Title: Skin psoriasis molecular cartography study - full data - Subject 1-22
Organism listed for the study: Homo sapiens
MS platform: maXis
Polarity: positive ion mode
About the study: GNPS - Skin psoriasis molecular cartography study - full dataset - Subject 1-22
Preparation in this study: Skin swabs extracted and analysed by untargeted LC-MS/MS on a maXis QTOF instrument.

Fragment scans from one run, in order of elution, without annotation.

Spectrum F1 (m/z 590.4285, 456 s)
140.0649 <469>
160.9888 <455>
166.0986 <414>
235.1257 <448>
258.2305 <427>
283.2590 <414>
293.1746 <772>
367.2932 <551>
387.1292 <420>
398.6546 <517>
426.3484 <414>
455.3240 <414>
510.4399 <414>
590.4277 <999>

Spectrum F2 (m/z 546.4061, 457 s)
139.0785 <522>
151.1112 <550>
188.1044 <568>
195.1240 <596>
283.3039 <642>
284.2617 <559>
329.2256 <559>
363.2051 <633>
366.2347 <541>
493.3122 <522>
493.3608 <568>
509.3580 <577>
530.3657 <541>
546.4050 <999>

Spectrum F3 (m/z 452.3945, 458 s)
89.0617 <116>
117.0906 <42>
131.8349 <43>
133.0861 <304>
141.1729 <41>
177.1115 <105>
239.1525 <143>
241.2618 <75>
285.2772 <74>
434.3114 <39>
435.3689 <999>
436.3717 <417>
437.3735 <46>
452.3985 <154>

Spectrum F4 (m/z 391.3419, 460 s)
89.0592 <457>
133.0864 <410>
139.8532 <426>
149.0217 <449>
151.0965 <426>
177.1077 <333>
195.1228 <503>
234.9398 <550>
257.1933 <527>
312.8528 <558>
329.3483 <380>
345.9791 <387>
389.3815 <395>
391.3462 <999>

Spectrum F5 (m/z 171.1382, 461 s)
148.9768 <508>
171.1384 <999>

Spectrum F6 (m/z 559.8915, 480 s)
137.1348 <435>
144.0812 <487>
164.1062 <342>
177.1147 <447>
228.1321 <495>
283.1600 <334>
295.6930 <314>
439.2372 <294>
548.9031 <519>
549.4041 <298>
551.3801 <455>
557.0076 <306>
557.9004 <391>
559.8864 <999>

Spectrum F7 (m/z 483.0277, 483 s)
89.0903 <766>
97.1347 <222>
102.1052 <286>
133.1320 <999>
166.1492 <354>
177.1738 <433>
188.1679 <237>
199.1951 <270>
221.2127 <766>
243.2351 <257>
265.2523 <227>
362.3485 <622>
373.3446 <249>
459.4390 <276>

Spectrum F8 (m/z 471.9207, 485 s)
85.1152 <295>
97.1187 <333>
109.1204 <280>
175.1277 <310>
217.1834 <505>
218.1840 <375>
232.1668 <551>
313.3280 <681>
313.3611 <295>
348.7901 <302>
351.2806 <329>
455.4500 <999>
461.9368 <356>
463.4124 <479>

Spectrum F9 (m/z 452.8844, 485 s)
89.0769 <109>
133.1095 <74>
144.0980 <73>
166.1228 <85>
177.1479 <79>
219.1586 <70>
222.1835 <76>
254.1879 <88>
307.7236 <80>
329.2470 <65>
329.7361 <99>
429.3748 <68>
451.2205 <75>
452.8804 <999>

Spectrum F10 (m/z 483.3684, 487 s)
89.0610 <104>
107.0688 <98>
107.0832 <82>
117.0691 <94>
133.0876 <80>
171.1045 <177>
171.1296 <90>
179.1480 <84>
189.1177 <177>
227.1238 <198>
249.1560 <83>
283.2102 <83>
292.2743 <83>
483.3674 <999>

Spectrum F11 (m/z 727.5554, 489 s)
89.0584 <248>
125.1050 <244>
133.0889 <500>
175.0974 <230>
283.1264 <283>
309.2135 <230>
313.3015 <227>
334.2112 <234>
503.3100 <393>
509.3668 <244>
526.1892 <227>
706.9903 <266>
725.4948 <301>
727.5557 <999>

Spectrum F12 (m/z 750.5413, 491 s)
87.9742 <83>
125.0982 <112>
153.0552 <87>
245.1417 <141>
289.2401 <79>
308.1655 <112>
381.2373 <84>
389.1262 <81>
441.2531 <91>
536.3979 <83>
747.4834 <215>
747.5167 <96>
748.4790 <125>
750.5394 <999>

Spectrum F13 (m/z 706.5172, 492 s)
90.9791 <61>
106.0386 <57>
106.0713 <54>
187.1539 <51>
251.0862 <52>
266.1389 <54>
482.3526 <53>
497.3867 <50>
499.3705 <53>
655.0740 <51>
661.4648 <50>
669.4424 <53>
703.5579 <66>
706.5123 <999>

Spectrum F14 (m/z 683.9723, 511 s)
144.0786 <576>
188.1069 <660>
227.1234 <880>
257.7448 <533>
264.3289 <669>
301.1770 <567>
314.2390 <525>
327.0933 <576>
415.2328 <830>
434.3026 <542>
619.4467 <559>
659.4050 <999>
681.4874 <787>
683.9684 <593>

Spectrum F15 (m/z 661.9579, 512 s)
89.0582 <884>
101.0943 <459>
133.0862 <770>
133.1022 <439>
169.0835 <466>
179.0704 <446>
184.0796 <472>
209.0800 <547>
422.3873 <580>
467.3723 <574>
647.4602 <554>
659.4717 <999>
659.9687 <742>
661.9592 <837>

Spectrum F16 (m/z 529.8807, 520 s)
89.0573 <666>
124.0819 <620>
127.1118 <564>
129.0557 <583>
133.0848 <999>
188.1287 <555>
233.2241 <647>
336.7524 <684>
356.3008 <537>
371.2771 <546>
510.3674 <583>
518.9043 <592>
521.3596 <546>
529.8743 <888>

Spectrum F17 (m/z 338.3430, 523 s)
95.0835 <281>
97.1020 <215>
123.1142 <202>
125.1318 <174>
137.1302 <187>
139.1105 <199>
139.1478 <205>
222.1120 <174>
226.2203 <199>
259.7823 <193>
296.3020 <180>
322.3297 <218>
326.1886 <231>
338.3447 <999>

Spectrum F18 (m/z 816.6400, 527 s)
89.0591 <243>
110.1057 <266>
133.0900 <251>
177.1094 <247>
223.0995 <243>
288.1967 <239>
397.3458 <292>
542.4330 <254>
586.3318 <235>
654.4642 <235>
813.5184 <330>
814.5345 <414>
814.5783 <270>
816.6377 <999>

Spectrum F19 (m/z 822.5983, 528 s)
132.0907 <275>
140.0696 <262>
157.1004 <271>
186.1003 <292>
211.1636 <262>
215.1456 <250>
419.3255 <441>
423.2426 <262>
454.7260 <262>
515.3201 <246>
661.4296 <242>
819.5619 <608>
820.5618 <470>
822.5945 <999>

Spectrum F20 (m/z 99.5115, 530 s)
88.0022 <944>
97.0090 <999>

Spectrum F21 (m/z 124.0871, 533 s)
105.9485 <150>
124.0870 <999>

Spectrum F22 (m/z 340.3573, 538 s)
98.9829 <240>
109.1045 <363>
139.1136 <236>
161.8677 <189>
213.1441 <231>
213.1644 <141>
228.2419 <221>
245.2209 <273>
298.0872 <184>
307.9109 <221>
338.0965 <203>
340.3619 <999>

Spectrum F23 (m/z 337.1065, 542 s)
95.0803 <286>
104.8831 <227>
137.1347 <394>
170.1921 <319>
180.8736 <254>
190.8929 <205>
240.1206 <308>
275.9243 <167>
335.1862 <238>
335.3388 <205>
337.1082 <999>

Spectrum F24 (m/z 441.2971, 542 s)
109.0630 <283>
138.1049 <333>
138.1306 <221>
139.9849 <204>
173.1850 <404>
213.0048 <212>
247.2268 <229>
306.9142 <212>
323.2865 <291>
353.6718 <237>
389.7031 <212>
421.3592 <329>
439.3346 <241>
441.3013 <999>

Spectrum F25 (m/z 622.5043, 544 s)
96.0930 <500>
157.0838 <342>
177.1369 <389>
190.9050 <342>
230.1291 <384>
231.1828 <400>
324.3279 <337>
395.3661 <862>
396.3616 <873>
413.3785 <825>
587.4708 <384>
589.4654 <436>
619.4417 <620>
620.4463 <999>

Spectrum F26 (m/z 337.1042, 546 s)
135.1123 <91>
168.8617 <283>
182.9059 <187>
215.1952 <224>
225.1083 <196>
284.0941 <173>
308.9026 <137>
334.9240 <255>
335.1751 <160>
335.2188 <196>
337.1077 <999>

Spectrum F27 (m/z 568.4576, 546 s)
99.0779 <607>
133.1025 <496>
149.1067 <448>
167.1045 <464>
171.1400 <551>
250.2838 <527>
277.2104 <512>
295.1978 <999>
403.0765 <607>
411.4169 <471>
436.3397 <456>
565.4265 <496>
566.4042 <551>
568.4621 <831>

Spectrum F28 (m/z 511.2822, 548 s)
99.0442 <89>
142.9392 <999>
181.9500 <91>
191.7729 <144>
193.1380 <91>
209.1003 <98>
209.1233 <100>
211.1384 <118>
268.2741 <122>
477.1974 <96>
494.4581 <132>
496.3635 <106>
505.3102 <130>
511.2866 <125>

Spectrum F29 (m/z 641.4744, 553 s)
95.0861 <74>
168.0385 <78>
211.0944 <320>
214.1582 <69>
255.2377 <79>
341.2926 <70>
360.1917 <70>
369.2671 <75>
603.4957 <85>
624.5568 <130>
625.5428 <147>
639.4705 <78>
639.5408 <207>
641.4742 <999>

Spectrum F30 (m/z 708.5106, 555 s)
151.0135 <519>
296.1512 <480>
312.2026 <587>
327.0840 <465>
395.3748 <465>
439.1979 <602>
495.2666 <701>
551.3304 <549>
607.3899 <579>
663.4469 <999>
664.4629 <511>
687.6516 <610>
705.5461 <595>
708.5165 <961>

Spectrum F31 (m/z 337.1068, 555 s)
200.8694 <272>
226.2222 <339>
281.0631 <289>
284.0639 <215>
319.2246 <297>
335.2944 <371>
337.1047 <999>

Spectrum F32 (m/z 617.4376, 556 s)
104.0399 <114>
123.1162 <124>
125.0605 <183>
135.1030 <120>
199.1459 <109>
203.1863 <128>
333.1712 <112>
370.7949 <112>
411.3610 <160>
537.4254 <137>
561.8596 <111>
609.9053 <120>
615.4253 <229>
617.4384 <999>

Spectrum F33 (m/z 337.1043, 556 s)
233.9838 <33>
235.1042 <236>
321.3153 <500>
335.1858 <291>
337.1069 <999>

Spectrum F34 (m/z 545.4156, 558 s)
99.1233 <177>
189.1006 <155>
247.2359 <152>
261.1443 <941>
261.1903 <190>
262.1474 <262>
333.1868 <149>
367.8072 <149>
412.3685 <152>
499.3392 <144>
542.4600 <157>
543.3842 <309>
543.5208 <152>
545.4156 <999>

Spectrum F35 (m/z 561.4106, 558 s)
95.0473 <190>
143.0639 <176>
171.1372 <197>
184.8871 <221>
190.9119 <221>
208.9132 <173>
249.1254 <256>
291.1873 <207>
401.3975 <194>
517.4833 <214>
546.4167 <176>
546.5375 <194>
551.3676 <204>
561.4109 <999>

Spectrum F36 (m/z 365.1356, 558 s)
83.0824 <408>
90.9772 <344>
95.0880 <301>
98.9895 <365>
158.9595 <258>
180.0962 <322>
184.8844 <279>
206.9839 <306>
226.9474 <285>
252.8754 <215>
279.9075 <295>
303.1156 <274>
323.2361 <295>
365.1375 <999>

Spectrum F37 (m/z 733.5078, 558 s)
164.9220 <535>
165.0981 <526>
167.1171 <598>
171.1396 <999>
173.1168 <553>
187.1456 <517>
217.1269 <571>
305.1750 <500>
377.2188 <990>
530.8458 <517>
563.3998 <526>
730.6078 <571>
731.5480 <588>
733.5113 <633>

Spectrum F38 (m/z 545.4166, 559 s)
136.0750 <128>
142.9378 <94>
162.0623 <108>
233.1146 <92>
247.0513 <98>
261.1473 <543>
308.8950 <124>
342.7763 <96>
390.3110 <118>
409.2536 <98>
466.2987 <106>
502.3775 <108>
543.3924 <244>
545.4177 <999>

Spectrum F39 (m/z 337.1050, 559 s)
133.9821 <134>
181.1194 <121>
200.8747 <74>
229.9838 <181>
258.8693 <134>
267.0929 <141>
297.1471 <137>
298.1348 <191>
319.2844 <90>
337.1100 <999>

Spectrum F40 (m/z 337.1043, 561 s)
173.1849 <172>
181.1544 <111>
188.8275 <161>
191.1786 <199>
207.1214 <161>
226.9462 <157>
242.8452 <142>
258.9719 <115>
274.9805 <130>
319.2706 <142>
321.2023 <191>
321.6585 <168>
335.1957 <203>
337.1074 <999>

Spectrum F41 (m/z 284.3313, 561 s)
80.9455 <131>
84.9575 <139>
105.0684 <113>
202.8616 <142>
221.9014 <241>
225.1171 <134>
243.8872 <89>
245.8844 <173>
252.9008 <126>
256.8935 <181>
261.8978 <89>
268.3065 <160>
279.9088 <199>
284.3306 <999>

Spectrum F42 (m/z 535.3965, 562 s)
134.0929 <212>
173.1407 <130>
184.8848 <191>
206.8887 <140>
332.8174 <127>
369.7740 <138>
376.7872 <143>
465.7892 <143>
490.8016 <193>
498.7451 <122>
533.3001 <162>
533.4053 <127>
533.5573 <127>
535.3956 <999>

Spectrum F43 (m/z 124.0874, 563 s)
95.8984 <115>
124.0876 <999>

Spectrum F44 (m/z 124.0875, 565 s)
122.0072 <77>
124.0874 <999>

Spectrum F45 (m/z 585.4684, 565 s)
111.0465 <28>
174.1598 <32>
205.1922 <45>
218.0922 <37>
275.2745 <30>
317.1757 <72>
397.3438 <81>
411.3638 <553>
412.1838 <37>
412.3671 <202>
413.3762 <55>
451.4977 <30>
526.3450 <30>
585.4722 <999>

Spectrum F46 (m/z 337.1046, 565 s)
90.9793 <290>
107.9677 <419>
142.0246 <297>
151.1187 <351>
168.0380 <317>
183.8187 <331>
184.9065 <236>
203.0393 <338>
209.0517 <425>
210.1165 <364>
240.2256 <338>
337.1056 <999>

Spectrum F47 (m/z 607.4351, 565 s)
195.1075 <54>
197.0785 <54>
211.0425 <53>
229.1983 <54>
305.2139 <52>
411.3621 <61>
413.3742 <52>
451.3541 <62>
493.2553 <54>
589.4365 <69>
604.4254 <57>
604.5031 <68>
605.4498 <115>
607.4345 <999>

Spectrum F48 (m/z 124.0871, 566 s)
111.9553 <69>
124.0870 <999>

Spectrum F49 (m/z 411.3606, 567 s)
107.9675 <194>
142.9475 <228>
145.0971 <160>
151.1087 <152>
159.1126 <186>
228.1818 <201>
284.1778 <182>
290.0456 <171>
299.3517 <129>
318.8127 <129>
359.3057 <224>
367.1940 <220>
396.4071 <160>
411.3646 <999>

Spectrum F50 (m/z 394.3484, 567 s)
90.9782 <74>
94.0634 <78>
151.1478 <67>
158.9655 <139>
159.1151 <81>
187.9462 <75>
205.1577 <62>
322.2516 <152>
341.4237 <81>
372.2012 <70>
374.9908 <72>
375.7303 <82>
379.2141 <70>
394.3501 <999>

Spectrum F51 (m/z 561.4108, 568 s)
158.9847 <272>
161.0821 <223>
250.1737 <223>
275.1587 <260>
280.2604 <284>
284.8148 <207>
307.1893 <227>
324.2857 <223>
521.8524 <211>
546.4172 <240>
558.4439 <215>
559.3916 <268>
559.4113 <337>
561.4138 <999>

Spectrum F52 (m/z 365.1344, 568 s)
85.0125 <852>
124.0223 <896>
158.9646 <999>
184.8864 <720>
208.0752 <764>
222.8619 <690>
252.8788 <676>
271.2616 <676>
287.0166 <969>
287.2018 <852>
293.0189 <793>
320.8925 <999>
329.1714 <676>
347.3151 <823>

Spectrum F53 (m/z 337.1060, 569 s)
190.9066 <168>
200.9521 <293>
226.9612 <207>
242.8483 <199>
252.8629 <168>
267.0478 <43>
276.0464 <222>
277.1507 <195>
281.1530 <172>
311.9075 <203>
314.1409 <242>
319.2032 <23>
322.3114 <43>
337.1039 <999>

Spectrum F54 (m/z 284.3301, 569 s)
90.9772 <93>
148.9804 <131>
173.0071 <126>
192.8728 <131>
198.8627 <88>
215.9102 <112>
216.9133 <86>
234.9092 <107>
240.8913 <107>
261.8956 <134>
262.8929 <105>
268.1796 <124>
279.9074 <222>
284.3329 <999>

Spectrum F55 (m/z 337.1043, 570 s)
123.1205 <275>
189.1444 <328>
222.1293 <301>
226.9505 <280>
303.9850 <196>
335.1892 <206>
335.2147 <217>
337.1077 <999>

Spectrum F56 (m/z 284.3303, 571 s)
80.9490 <252>
141.0027 <264>
174.8658 <147>
194.8684 <147>
200.8608 <176>
212.9988 <143>
220.8692 <218>
221.8598 <197>
225.1140 <176>
236.8845 <243>
240.8479 <160>
261.8981 <395>
262.8959 <231>
284.3324 <999>

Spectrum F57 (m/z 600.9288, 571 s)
101.0584 <484>
125.0760 <484>
127.1161 <696>
161.0971 <484>
169.9275 <553>
171.1388 <999>
266.1680 <538>
282.8238 <484>
317.1700 <764>
395.3625 <439>
411.3577 <469>
598.4510 <696>
599.4173 <908>
600.9336 <991>

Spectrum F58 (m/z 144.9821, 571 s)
104.0458 <135>
107.0768 <186>
121.9649 <999>
122.9638 <116>
123.9799 <190>
131.9626 <368>
132.9692 <159>
144.9809 <979>

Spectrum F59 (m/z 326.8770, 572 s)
90.9755 <999>
104.0052 <421>
158.9642 <521>
202.8942 <264>
228.8980 <346>
233.8976 <679>
245.8777 <289>
251.9120 <302>
253.9416 <302>
256.8899 <302>
263.8861 <308>
279.9061 <811>
293.1749 <295>
325.2655 <352>

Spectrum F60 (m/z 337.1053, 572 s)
111.1131 <160>
167.1503 <236>
222.9090 <195>
227.0237 <221>
227.0477 <141>
255.8840 <156>
317.1672 <156>
335.1729 <195>
337.1052 <999>

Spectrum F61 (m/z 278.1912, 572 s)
84.0455 <367>
92.0592 <165>
179.0933 <510>
190.0201 <129>
191.0821 <302>
204.0938 <316>
233.1262 <295>
233.1783 <575>
233.8952 <108>
234.1418 <331>
236.0191 <323>
238.9048 <359>
261.9585 <518>
278.1935 <999>

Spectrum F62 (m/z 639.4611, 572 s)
161.1423 <275>
184.8869 <410>
190.0201 <275>
191.1095 <314>
228.1333 <292>
238.9048 <270>
251.1803 <275>
271.2512 <270>
367.8678 <366>
506.3642 <270>
588.9809 <414>
636.4454 <297>
637.4217 <397>
639.4592 <999>

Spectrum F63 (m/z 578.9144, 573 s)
133.0909 <182>
171.1357 <999>
177.1154 <190>
187.1104 <173>
199.1689 <188>
215.1688 <190>
296.8733 <182>
298.2740 <193>
308.2939 <176>
313.7005 <211>
339.2085 <190>
562.5070 <182>
570.4587 <179>
578.9177 <425>

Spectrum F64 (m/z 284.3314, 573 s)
80.9437 <283>
116.9786 <341>
142.0978 <297>
151.9088 <278>
192.8672 <200>
216.9269 <239>
217.0479 <263>
243.8964 <351>
251.9027 <258>
261.8969 <434>
267.9158 <190>
271.9232 <253>
279.9055 <258>
284.3340 <999>

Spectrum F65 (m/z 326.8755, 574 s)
90.9742 <816>
158.9637 <799>
160.9836 <475>
171.9966 <441>
194.8795 <491>
210.8891 <516>
215.8867 <433>
220.8749 <441>
245.8843 <999>
248.7982 <508>
252.8754 <524>
261.8926 <450>
279.9053 <949>
281.9134 <450>

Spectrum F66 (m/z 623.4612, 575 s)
133.0978 <240>
139.1534 <247>
147.0046 <265>
193.1186 <311>
209.0801 <422>
216.9191 <229>
251.9312 <226>
517.4747 <290>
620.5298 <405>
621.1057 <398>
621.3472 <251>
621.4516 <899>
621.5269 <333>
623.4649 <999>

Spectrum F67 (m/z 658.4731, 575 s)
90.9829 <564>
101.0972 <549>
115.1125 <709>
117.0926 <870>
158.1310 <610>
184.8899 <534>
214.1559 <953>
233.1749 <915>
243.1845 <732>
269.7127 <984>
300.7806 <549>
387.2697 <755>
401.2306 <999>
597.4666 <526>

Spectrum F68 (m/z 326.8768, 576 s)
90.9767 <999>
158.9650 <423>
161.1096 <384>
187.7906 <346>
190.9063 <407>
194.8932 <377>
196.1302 <561>
210.8773 <323>
212.9001 <384>
212.9610 <353>
215.8807 <369>
256.9761 <377>
261.8921 <945>
307.1889 <430>

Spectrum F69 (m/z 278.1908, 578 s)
80.9473 <605>
90.9772 <515>
105.0741 <646>
117.0736 <474>
179.0830 <565>
191.0824 <596>
194.9823 <454>
204.0912 <424>
205.0922 <424>
217.1010 <545>
218.1156 <404>
218.8764 <545>
219.1117 <494>
233.1248 <999>

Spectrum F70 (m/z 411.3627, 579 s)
123.1428 <127>
145.1139 <103>
157.1004 <84>
176.0827 <84>
190.9012 <88>
200.8667 <108>
257.2284 <75>
346.1678 <84>
359.7393 <86>
388.7777 <97>
408.0087 <84>
409.2494 <108>
409.4033 <83>
411.3629 <999>

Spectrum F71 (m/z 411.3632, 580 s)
123.1185 <603>
125.0317 <985>
198.9554 <749>
205.1920 <941>
208.9107 <838>
218.9266 <764>
242.9445 <779>
244.8477 <867>
288.6964 <397>
294.9518 <720>
297.7717 <470>
325.0943 <823>
409.3671 <911>
411.3627 <999>

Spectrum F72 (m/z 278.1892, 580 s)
93.0693 <255>
105.0740 <272>
117.0704 <393>
158.9697 <280>
179.0871 <163>
191.0853 <276>
192.0869 <205>
205.1038 <226>
218.1096 <188>
219.0560 <217>
233.1317 <343>
234.1343 <443>
238.8901 <272>
278.1926 <999>

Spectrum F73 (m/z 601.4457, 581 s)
181.0770 <143>
216.9164 <165>
227.1232 <141>
317.1716 <525>
317.2354 <158>
318.1773 <330>
339.2419 <168>
386.8321 <202>
411.3587 <549>
412.3692 <153>
434.7467 <141>
599.4374 <267>
599.4935 <168>
601.4403 <999>

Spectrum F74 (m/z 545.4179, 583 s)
81.0314 <218>
89.0629 <208>
129.0536 <192>
158.9697 <218>
178.9990 <279>
233.1170 <301>
263.1671 <215>
296.8976 <230>
410.9332 <189>
527.5219 <189>
531.4605 <173>
543.3846 <202>
543.4014 <234>
545.4163 <999>

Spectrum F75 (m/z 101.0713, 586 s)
76.0479 <458>
101.0707 <999>

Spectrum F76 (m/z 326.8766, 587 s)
90.9772 <999>
133.9292 <311>
158.9616 <384>
200.8635 <268>
221.8627 <341>
226.1202 <384>
251.9088 <366>
263.8918 <524>
267.0963 <451>
279.9091 <396>
282.8151 <360>
288.0477 <360>
325.2263 <347>
325.3303 <280>

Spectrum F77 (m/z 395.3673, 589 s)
90.9767 <442>
133.0928 <413>
137.1300 <485>
145.0977 <500>
147.1203 <449>
149.1381 <659>
159.1157 <442>
173.1287 <673>
213.1701 <434>
226.9476 <659>
290.2960 <594>
315.3018 <558>
393.3138 <420>
395.3646 <999>

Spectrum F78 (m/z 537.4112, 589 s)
85.0785 <191>
93.0673 <185>
184.8953 <168>
243.9431 <162>
282.2818 <174>
285.2745 <200>
400.8164 <165>
420.8368 <180>
450.7284 <180>
468.7579 <174>
470.8003 <156>
493.4001 <159>
535.3304 <211>
537.4114 <999>

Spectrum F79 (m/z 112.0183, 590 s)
100.0121 <422>
100.0280 <274>
101.0106 <464>
109.0173 <999>

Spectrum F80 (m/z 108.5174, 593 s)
99.5146 <999>

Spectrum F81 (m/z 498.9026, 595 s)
158.9652 <232>
184.8888 <268>
185.8863 <184>
201.1374 <216>
216.9253 <172>
226.9515 <999>
227.9629 <224>
228.1310 <184>
239.9391 <248>
284.8118 <216>
300.7983 <176>
362.9253 <360>
430.9120 <252>
497.2014 <188>

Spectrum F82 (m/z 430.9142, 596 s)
90.9746 <207>
158.9657 <505>
159.9640 <127>
203.0195 <118>
210.9097 <108>
226.9523 <999>
226.9825 <254>
227.9494 <120>
294.9457 <108>
295.0578 <136>
329.1682 <157>
365.0035 <96>
429.2969 <134>
429.3380 <136>

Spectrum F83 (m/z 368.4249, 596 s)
184.8906 <126>
185.8890 <106>
213.9200 <91>
233.0334 <122>
242.8611 <91>
248.1312 <106>
255.1508 <170>
298.9703 <71>
301.1398 <159>
323.9986 <84>
325.0013 <93>
350.1853 <64>
350.3006 <66>
368.4281 <999>

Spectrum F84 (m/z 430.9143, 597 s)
90.9752 <215>
158.9634 <425>
181.9553 <235>
226.9517 <999>
229.1859 <245>
235.7967 <215>
267.0446 <260>
294.9371 <230>
315.8097 <240>
349.1700 <240>
362.8943 <215>
362.9284 <225>
365.1435 <260>
368.0324 <215>

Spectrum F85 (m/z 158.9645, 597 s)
90.9774 <999>
91.9831 <241>
99.9365 <256>
115.9596 <552>
118.9717 <226>
120.9815 <231>
125.0049 <95>
135.9593 <256>
140.9603 <592>
143.0807 <206>

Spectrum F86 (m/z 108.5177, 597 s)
88.0004 <368>
89.0076 <247>
89.9618 <304>
90.9469 <235>
95.9682 <264>
97.0090 <316>
98.0134 <999>
100.0120 <190>
100.9247 <86>
101.9277 <212>
102.1064 <258>
106.0120 <368>

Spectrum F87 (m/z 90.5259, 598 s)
79.0190 <365>
80.0145 <33>
80.0714 <21>
81.0152 <33>
88.0040 <287>
88.0232 <999>
88.0830 <16>
88.1122 <16>
89.0008 <62>

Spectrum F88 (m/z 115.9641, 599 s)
84.0383 <582>
96.9405 <443>
114.0239 <582>
115.9642 <999>

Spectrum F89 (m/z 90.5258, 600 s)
79.0169 <825>
79.0571 <145>
80.0145 <117>
83.0063 <119>
87.0039 <512>
87.1037 <70>
88.0232 <999>
88.8996 <57>

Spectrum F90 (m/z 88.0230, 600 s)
78.4995 <291>
88.0223 <999>
